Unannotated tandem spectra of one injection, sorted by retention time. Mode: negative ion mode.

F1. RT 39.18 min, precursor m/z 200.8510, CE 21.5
(99.924; 100)

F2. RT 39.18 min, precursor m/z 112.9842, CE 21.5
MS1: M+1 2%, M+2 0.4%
(68.994; 100);
(112.984; 11)

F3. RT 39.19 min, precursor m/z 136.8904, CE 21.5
(70.066; 9);
(70.071; 11);
(93.033; 9);
(93.044; 5);
(136.890; 100)

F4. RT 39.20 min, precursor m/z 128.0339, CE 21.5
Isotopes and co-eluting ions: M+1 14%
(71.088; 76);
(71.092; 54);
(99.103; 23);
(128.034; 100)

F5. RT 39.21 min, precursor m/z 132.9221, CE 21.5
(100.932; 7);
(115.919; 100);
(116.919; 4);
(132.922; 21)

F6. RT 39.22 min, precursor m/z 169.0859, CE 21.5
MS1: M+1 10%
(71.085; 9);
(71.090; 31);
(71.094; 17);
(125.096; 100);
(151.019; 10);
(169.086; 47)

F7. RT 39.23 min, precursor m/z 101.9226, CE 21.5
(99.924; 100);
(101.923; 44)

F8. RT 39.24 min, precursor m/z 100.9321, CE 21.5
(69.916; 3);
(69.920; 1);
(100.932; 100)

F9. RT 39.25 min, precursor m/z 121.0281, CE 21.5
(71.072; 27);
(74.947; 6);
(86.089; 5);
(121.028; 100)

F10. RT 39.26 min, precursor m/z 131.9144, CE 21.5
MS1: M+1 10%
(99.924; 10);
(100.932; 5);
(115.919; 100)

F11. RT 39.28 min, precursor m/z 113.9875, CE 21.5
(68.994; 100);
(69.998; 84);
(78.064; 8);
(97.930; 79);
(113.987; 24)

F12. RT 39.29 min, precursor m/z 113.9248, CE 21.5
(68.994; 14);
(69.998; 15);
(76.944; 1);
(97.930; 11);
(113.925; 100)

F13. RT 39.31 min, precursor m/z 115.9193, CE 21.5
(99.924; 11);
(115.919; 100)

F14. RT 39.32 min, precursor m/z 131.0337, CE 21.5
(71.085; 11);
(71.090; 24);
(71.094; 12);
(73.028; 6);
(85.064; 9);
(87.043; 30);
(98.938; 9);
(99.924; 68);
(113.925; 100);
(131.034; 15)

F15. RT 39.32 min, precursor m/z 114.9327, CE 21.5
(68.994; 5);
(71.049; 1);
(71.088; 6);
(71.092; 4);
(97.930; 9);
(98.879; 1);
(99.924; 72);
(114.933; 100)

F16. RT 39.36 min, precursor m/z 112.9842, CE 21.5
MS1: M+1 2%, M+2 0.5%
(68.994; 100);
(70.435; 1);
(112.984; 11)

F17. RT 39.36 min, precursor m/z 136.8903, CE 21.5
(52.073; 2);
(52.950; 2);
(71.089; 8);
(71.092; 4);
(93.033; 8);
(93.044; 6);
(136.890; 100)

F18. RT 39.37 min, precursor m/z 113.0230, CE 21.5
(68.994; 100)

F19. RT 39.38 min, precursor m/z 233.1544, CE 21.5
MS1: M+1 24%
(91.934; 2);
(99.000; 2);
(171.821; 2);
(188.942; 5);
(233.154; 100)

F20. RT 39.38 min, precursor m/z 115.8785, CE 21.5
(70.066; 17);
(99.924; 100);
(115.878; 6)

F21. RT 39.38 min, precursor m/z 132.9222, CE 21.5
(70.910; 2);
(100.932; 8);
(115.919; 100);
(116.920; 4);
(132.922; 20)

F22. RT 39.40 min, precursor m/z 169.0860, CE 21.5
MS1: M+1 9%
(71.048; 9);
(109.844; 8);
(125.059; 7);
(125.096; 100);
(169.086; 36)

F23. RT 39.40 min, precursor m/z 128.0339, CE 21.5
(71.085; 34);
(71.087; 41);
(71.090; 66);
(71.094; 24);
(99.924; 35);
(128.034; 100)

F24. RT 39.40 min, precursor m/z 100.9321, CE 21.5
(99.924; 37);
(100.903; 1);
(100.925; 41);
(100.932; 100);
(100.967; 1)

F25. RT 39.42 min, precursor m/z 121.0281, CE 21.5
(89.062; 6);
(109.962; 6);
(121.028; 100)

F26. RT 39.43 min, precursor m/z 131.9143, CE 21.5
(99.924; 11);
(100.932; 6);
(115.919; 100)

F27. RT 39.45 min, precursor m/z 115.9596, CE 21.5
(99.924; 100);
(115.960; 8)

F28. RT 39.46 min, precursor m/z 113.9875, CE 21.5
(68.994; 83);
(69.998; 100);
(97.930; 73);
(113.987; 12)

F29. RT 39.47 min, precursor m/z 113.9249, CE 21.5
(68.994; 16);
(69.998; 15);
(84.018; 1);
(86.877; 1);
(97.930; 11);
(97.965; 1);
(113.925; 100)

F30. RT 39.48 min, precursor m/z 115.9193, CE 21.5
(69.475; 4);
(99.924; 10);
(115.919; 100)

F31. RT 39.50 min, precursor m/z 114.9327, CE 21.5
(68.994; 5);
(70.099; 16);
(74.102; 2);
(97.930; 7);
(99.924; 74);
(114.933; 100)

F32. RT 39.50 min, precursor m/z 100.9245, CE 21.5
(71.078; 4);
(71.082; 3);
(100.925; 100)

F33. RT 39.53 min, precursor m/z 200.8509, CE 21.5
(71.088; 14);
(71.092; 7);
(99.924; 100);
(156.894; 10)

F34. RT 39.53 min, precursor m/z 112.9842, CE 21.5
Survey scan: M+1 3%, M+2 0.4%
(68.994; 100);
(70.385; 2);
(112.984; 10)

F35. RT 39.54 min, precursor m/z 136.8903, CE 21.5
(93.033; 7);
(93.044; 4);
(107.109; 3);
(136.890; 100)

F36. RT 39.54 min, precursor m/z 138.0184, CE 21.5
(71.081; 8);
(71.084; 7);
(71.089; 25);
(71.092; 13);
(108.020; 9);
(138.018; 100)

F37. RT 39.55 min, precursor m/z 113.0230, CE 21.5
(68.994; 100)

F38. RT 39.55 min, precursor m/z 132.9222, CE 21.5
(100.932; 7);
(115.919; 100);
(116.919; 4);
(132.922; 19)

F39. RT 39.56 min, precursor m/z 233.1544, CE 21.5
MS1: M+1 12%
(70.068; 20);
(107.974; 2);
(222.156; 2);
(233.154; 100)

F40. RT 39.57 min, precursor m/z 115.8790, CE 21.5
(71.088; 8);
(99.924; 100);
(115.879; 8)

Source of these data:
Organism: Solanum lycopersicum
Mass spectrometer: Thermo Q Exactive Plus Orbitrap
Extract: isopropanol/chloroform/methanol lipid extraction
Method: C30 reversed phase, negative mode
Strain: Moneymaker
Material: roots
Treatment: control (no waterlogging)
Sample: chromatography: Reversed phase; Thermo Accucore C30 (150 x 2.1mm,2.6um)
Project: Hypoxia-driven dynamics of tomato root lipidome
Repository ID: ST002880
